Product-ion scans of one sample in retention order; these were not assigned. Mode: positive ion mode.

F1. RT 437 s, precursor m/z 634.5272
++++ (>50%): 632.923, 631.505, 491.054, 365.134, 355.215, 337.101, 323.194, 234.079, 177.118, 157.106.

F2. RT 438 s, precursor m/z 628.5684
++++ (>50%): 611.473. +++ (20-50%): 612.479. ++ (5-20%): 613.477, 415.252, 329.303, 309.184, 285.281, 221.139, 177.112, 133.086.

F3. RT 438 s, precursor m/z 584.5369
++++ (>50%): 568.448, 567.447. +++ (20-50%): 371.226, 329.307, 133.085. ++ (5-20%): 569.463, 309.191, 285.278, 241.254, 177.111.

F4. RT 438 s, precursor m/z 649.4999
++++ (>50%): 337.104. ++ (5-20%): 339.108, 338.109. + (<5%): 470.185, 337.708, 333.153, 289.139, 283.263, 213.134, 121.103.

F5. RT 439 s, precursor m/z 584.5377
++++ (>50%): 567.446. +++ (20-50%): 568.449. ++ (5-20%): 569.454, 372.233, 371.226, 329.304, 285.279, 221.139, 177.112, 133.086.

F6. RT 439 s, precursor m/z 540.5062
++++ (>50%): 524.426, 523.419. +++ (20-50%): 327.201. ++ (5-20%): 525.426, 328.207, 285.279, 241.254, 221.138, 177.111, 133.086.

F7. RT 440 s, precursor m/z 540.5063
++++ (>50%): 523.420. +++ (20-50%): 524.424, 327.200, 133.086. ++ (5-20%): 525.427, 329.304, 328.204, 285.279, 221.138, 177.112.

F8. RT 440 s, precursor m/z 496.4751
++++ (>50%): 479.394. +++ (20-50%): 480.399, 283.173. ++ (5-20%): 285.275, 261.108, 239.148, 221.139, 197.228, 177.112, 133.086.

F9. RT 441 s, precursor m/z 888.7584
++++ (>50%): 871.642, 740.130, 175.137, 157.122, 109.102. +++ (20-50%): 337.102, 326.196, 233.167, 147.117, 137.061.

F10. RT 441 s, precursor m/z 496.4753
++++ (>50%): 479.394. +++ (20-50%): 480.398, 283.175. ++ (5-20%): 329.306, 285.278, 265.164, 241.255, 177.112, 133.087. + (<5%): 481.399.

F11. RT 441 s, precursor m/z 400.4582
++++ (>50%): 382.405. +++ (20-50%): 383.406. ++ (5-20%): 395.210, 394.219, 339.362, 307.115, 225.215, 195.073, 127.114, 109.107.

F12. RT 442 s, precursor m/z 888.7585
++++ (>50%): 702.341, 677.386, 509.288, 357.290, 331.248, 301.121, 296.159, 207.116, 157.121, 109.102.

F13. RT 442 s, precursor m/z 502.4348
++++ (>50%): 489.298, 484.695, 459.257, 458.256, 451.700, 441.285, 407.265, 357.226, 257.126, 208.133.

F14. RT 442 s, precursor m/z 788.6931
++++ (>50%): 231.194, 173.154. +++ (20-50%): 582.431, 538.307, 315.835, 289.241, 289.197, 233.178, 195.137, 115.112.

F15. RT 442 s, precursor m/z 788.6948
++++ (>50%): 289.242, 231.196, 173.153, 115.111. +++ (20-50%): 771.585, 523.385, 233.172, 211.133, 174.159, 117.090.

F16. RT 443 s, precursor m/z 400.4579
++++ (>50%): 382.402. +++ (20-50%): 383.406. ++ (5-20%): 380.989, 365.392, 364.396, 353.381, 338.395, 271.090, 213.145, 139.000.

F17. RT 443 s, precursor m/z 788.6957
++++ (>50%): 231.195, 173.154. +++ (20-50%): 771.584, 174.157, 115.112. ++ (5-20%): 772.582, 349.258, 291.215, 289.235, 175.131.

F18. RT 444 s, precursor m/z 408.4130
++++ (>50%): 391.341. +++ (20-50%): 195.123, 133.086. ++ (5-20%): 393.350, 392.345, 285.279, 197.227, 177.113, 151.093, 134.087.

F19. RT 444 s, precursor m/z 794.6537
++++ (>50%): 791.619, 790.615. +++ (20-50%): 792.625, 792.499, 563.400, 543.403, 389.249, 331.208, 290.241, 115.112.

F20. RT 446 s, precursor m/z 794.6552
++++ (>50%): 791.617, 790.617.

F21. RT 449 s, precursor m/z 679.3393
++++ (>50%): 365.136. +++ (20-50%): 366.138, 337.105. ++ (5-20%): 338.107. + (<5%): 367.136, 364.250, 337.146, 311.254, 287.256, 197.014.

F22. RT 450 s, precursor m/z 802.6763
++++ (>50%): 283.262. +++ (20-50%): 785.582, 284.264. ++ (5-20%): 735.275, 618.854, 422.875, 283.083, 236.094, 136.117, 109.100.

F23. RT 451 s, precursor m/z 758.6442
++++ (>50%): 283.263. +++ (20-50%): 741.536, 284.267. ++ (5-20%): 756.036, 742.545, 597.254, 365.140, 221.134, 176.146, 133.086.

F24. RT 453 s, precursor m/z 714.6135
++++ (>50%): 283.262. +++ (20-50%): 284.268. ++ (5-20%): 698.515, 697.518, 309.180, 199.073, 178.091, 132.116, 109.107. + (<5%): 177.081.

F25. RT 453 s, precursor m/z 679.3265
++++ (>50%): 365.136, 337.104. +++ (20-50%): 366.140. ++ (5-20%): 338.107. + (<5%): 677.430, 633.921, 631.440, 367.144, 227.123, 159.116.

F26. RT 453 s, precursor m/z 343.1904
++++ (>50%): 163.075. +++ (20-50%): 105.033. ++ (5-20%): 341.272, 164.083, 106.036. + (<5%): 270.910, 223.967, 165.076, 162.864, 155.114.

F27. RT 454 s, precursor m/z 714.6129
++++ (>50%): 283.262. ++ (5-20%): 713.031, 698.510, 697.503, 284.268. + (<5%): 711.072, 704.006, 416.354, 377.191, 102.065.

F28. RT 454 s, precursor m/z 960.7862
++++ (>50%): 309.279. ++ (5-20%): 541.309, 424.905, 327.231, 311.169, 310.288, 251.130, 174.942, 155.086, 109.100.

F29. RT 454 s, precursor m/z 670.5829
++++ (>50%): 283.263. ++ (5-20%): 655.493, 653.480, 459.371, 317.217, 309.187, 285.273, 284.268, 177.115, 131.067.

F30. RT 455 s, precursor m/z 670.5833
++++ (>50%): 283.263. +++ (20-50%): 654.486, 653.485. ++ (5-20%): 415.343, 285.273, 284.268, 177.112, 133.085. + (<5%): 517.328, 265.161.

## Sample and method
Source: Homo sapiens
Instrument: maXis
This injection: material: skin swab
Project: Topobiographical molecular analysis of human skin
